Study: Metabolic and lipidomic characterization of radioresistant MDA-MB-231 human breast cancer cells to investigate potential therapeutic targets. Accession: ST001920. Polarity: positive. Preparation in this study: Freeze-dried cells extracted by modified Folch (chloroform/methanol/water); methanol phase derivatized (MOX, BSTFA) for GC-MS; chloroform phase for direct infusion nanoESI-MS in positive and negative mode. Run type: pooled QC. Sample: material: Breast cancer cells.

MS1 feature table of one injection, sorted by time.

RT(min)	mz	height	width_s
1.28	815.4	2.3e4	1
1.28	703.4	2.2e4	6
1.28	836.4	1.9e4	17
1.28	1042.4	1.7e4	6
1.28	780.3	1.7e4	2
1.28	823.9	1.7e4	7
1.28	773.4	1.6e4	10
1.28	575.9	1.6e4	1
1.28	832.1	2.2e4	3
1.28	590.8	2.1e4	12
1.28	613.3	2.0e4	1
1.28	627.6	1.9e4	4
1.28	640.5	1.9e4	6
1.28	776.3	3.0e4	1
1.28	774.6	2.4e4	5
1.28	599.5	1.7e4	2
1.28	1038.1	1.6e4	1
1.28	607.0	2.0e4	12
1.28	824.9	1.9e4	12
1.28	810.1	1.9e4	1
1.28	598.7	1.8e4	3
1.28	1034.4	1.7e4	10
1.28	772.6	1.7e4	7
1.28	533.2	1.7e4	3
1.28	836.5	1.6e4	4
1.28	1020.3	1.6e4	2
1.28	724.3	1.6e4	4
1.29	593.1	3.3e4	8
1.29	624.1	1.9e4	2
1.29	579.4	1.9e4	2
1.29	577.3	1.8e4	3
1.29	1041.7	1.7e4	5
1.29	835.7	1.6e4	4
1.29	579.0	3.3e4	3
1.29	747.5	2.4e4	8
1.29	758.0	2.3e4	4
1.29	522.2	1.9e4	4
1.29	522.6	1.8e4	11
1.29	826.5	1.7e4	1
1.29	843.4	1.6e4	2
1.29	706.7	2.6e4	3
1.29	670.3	1.9e4	2
1.29	686.7	1.9e4	2
1.29	944.2	1.6e4	9
1.29	796.5	2.3e4	13
1.29	565.2	2.2e4	4
1.29	783.1	1.9e4	2
1.29	640.9	1.9e4	13
1.29	642.9	1.6e4	12
1.29	732.2	3.5e4	1
1.29	789.6	3.0e4	2
1.29	721.4	2.3e4	8
1.29	834.7	2.2e4	4
1.29	748.5	2.0e4	8
1.29	1028.9	1.7e4	2
1.30	762.5	2.8e4	7
1.30	832.1	2.4e4	11
1.30	623.0	2.0e4	4
1.30	641.3	2.0e4	2
1.30	794.4	1.9e4	10
1.30	595.4	3.5e4	3
1.30	776.9	1.6e4	5
1.30	576.7	3.0e4	14
1.30	733.2	2.7e4	4
1.30	985.3	2.6e4	15
1.30	522.8	2.2e4	7
1.30	744.5	2.1e4	6
1.30	774.8	2.0e4	2
1.30	792.1	1.9e4	2
1.30	835.1	1.9e4	10
1.30	1040.7	1.6e4	14
1.30	764.1	1.6e4	3
1.30	627.1	2.6e4	7
1.30	896.7	1.9e4	12
1.30	806.4	1.6e4	1
1.30	576.6	2.6e4	10
1.30	608.4	2.5e4	4
1.30	612.4	2.2e4	2
1.30	591.7	1.9e4	5
1.31	733.5	3.3e4	13
1.31	816.7	2.9e4	8
1.31	585.3	2.9e4	1
1.31	768.4	2.2e4	9
1.31	734.1	2.2e4	2
1.31	810.7	2.1e4	4
1.31	744.5	2.1e4	2
1.31	791.2	1.9e4	9
1.31	532.6	1.6e4	3
1.31	610.5	3.3e4	4
1.31	508.7	2.5e4	5
1.31	986.5	2.2e4	4
1.31	579.8	2.0e4	5
1.31	806.3	2.0e4	6
1.31	776.0	1.8e4	11
1.31	814.4	2.0e4	5
1.31	1168.4	2.0e4	5
1.31	1038.4	1.8e4	9
1.31	563.7	1.7e4	1
1.31	1034.6	1.7e4	3
1.31	817.2	3.1e4	4
